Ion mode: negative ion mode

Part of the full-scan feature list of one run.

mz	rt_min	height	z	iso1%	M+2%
127.873	15.42	9.3e0	-	-	-
457.315	15.42	3.2e1	-	-	-
1026.554	15.42	3.0e1	-	-	-
697.497	15.43	5.3e1	-	-	-
685.522	15.43	3.1e1	-	-	-
934.696	15.43	1.8e1	-	-	-
481.334	15.44	4.6e1	1	29	-
197.806	15.44	4.2e1	-	-	-
467.326	15.44	3.6e1	-	-	-
199.804	15.44	2.9e1	-	-	-
264.167	15.44	1.7e1	-	-	-
195.813	15.45	4.0e1	-	-	-
125.928	15.45	2.8e1	-	-	-
698.510	15.45	2.5e1	-	-	-
465.340	15.46	5.9e1	-	-	-
406.268	15.46	5.4e1	-	-	-
923.662	15.46	1.7e1	-	-	-
711.510	15.47	2.6e1	-	-	-
668.516	15.47	2.0e1	-	-	-
118.927	15.48	1.6e1	-	-	-
135.898	15.48	1.5e1	-	-	-
754.290	15.48	1.3e1	-	-	-
915.678	15.48	6.3e1	-	-	-
509.338	15.48	2.0e1	-	-	-
451.331	15.49	5.7e1	-	-	-
897.672	15.49	1.7e1	-	-	-
172.831	15.50	6.7e1	-	-	-
199.848	15.50	5.8e1	-	-	-
1013.550	15.50	2.3e1	-	-	-
234.823	15.50	1.8e1	-	-	-
162.838	15.51	4.4e1	-	-	-
919.699	15.51	2.6e1	-	-	-
486.293	15.51	2.1e1	-	-	-
890.698	15.52	2.8e1	-	-	-
874.667	15.53	2.9e1	-	-	-
779.631	15.53	2.2e1	-	-	-
572.432	15.53	3.6e1	-	-	-
958.671	15.53	1.7e1	-	-	-
656.519	15.53	1.6e1	-	-	-
633.538	15.54	1.7e1	-	-	-
136.892	15.55	4.4e1	-	-	-
293.174	15.55	4.4e1	-	-	-
221.845	15.55	1.9e1	-	-	-
114.933	15.56	2.4e1	-	-	-
241.791	15.56	1.3e1	-	-	-
199.854	15.57	4.8e1	-	-	-
164.842	15.57	2.2e1	-	-	-
712.479	15.57	1.9e1	-	-	-
686.506	15.57	1.6e1	-	-	-
709.572	15.57	1.5e1	-	-	-
913.689	15.57	1.3e1	-	-	-
1016.531	15.57	1.2e1	-	-	-
669.507	15.58	5.9e1	-	-	-
481.326	15.58	4.4e1	-	-	-
495.327	15.58	3.4e1	-	-	-
685.491	15.58	3.3e1	-	-	-
496.112	15.58	3.2e1	-	-	-
713.514	15.58	2.9e1	-	-	-
682.533	15.58	1.4e1	-	-	-
1005.676	15.58	1.2e1	-	-	-
976.571	15.59	2.4e1	-	-	-
637.135	15.59	1.3e1	-	-	-
485.292	15.59	6.6e1	-	-	-
955.628	15.59	2.1e1	-	-	-
886.697	15.59	2.0e1	-	-	-
875.652	15.59	1.1e1	-	-	-
112.985	15.60	4.2e1	-	-	-
174.830	15.60	3.5e1	-	-	-
941.619	15.60	2.9e1	-	-	-
219.843	15.60	2.8e1	-	-	-
118.926	15.60	1.9e1	-	-	-
691.519	15.60	1.6e1	-	-	-
218.827	15.60	1.5e1	-	-	-
920.690	15.60	1.5e1	-	-	-
572.426	15.61	4.1e1	-	-	-
713.179	15.61	3.1e1	-	-	-
1029.564	15.61	2.5e1	-	-	-
216.850	15.62	2.3e1	-	-	-
114.937	15.62	1.9e1	-	-	-
127.872	15.63	1.5e1	-	-	-
144.921	15.64	1.8e1	-	-	-
461.386	15.64	1.7e1	-	-	-
135.898	15.64	1.3e1	-	-	-
1026.553	15.64	4.2e1	-	-	-
885.667	15.64	2.4e1	-	-	-
657.427	15.64	2.2e1	-	-	-
691.555	15.64	1.3e1	-	-	-
172.834	15.65	5.1e1	-	-	-
425.269	15.65	3.8e1	-	-	-
153.873	15.66	2.2e1	-	-	-
481.337	15.67	6.2e1	-	-	-
199.852	15.67	4.4e1	-	-	-
199.805	15.67	3.8e1	-	-	-
670.514	15.67	3.5e1	-	-	-
931.679	15.67	2.7e1	-	-	-
1059.511	15.67	1.6e1	-	-	-
890.692	15.68	3.1e1	-	-	-
531.137	15.68	8.1e0	-	-	-
685.508	15.69	4.0e1	-	-	-
1028.551	15.69	3.8e1	-	-	-
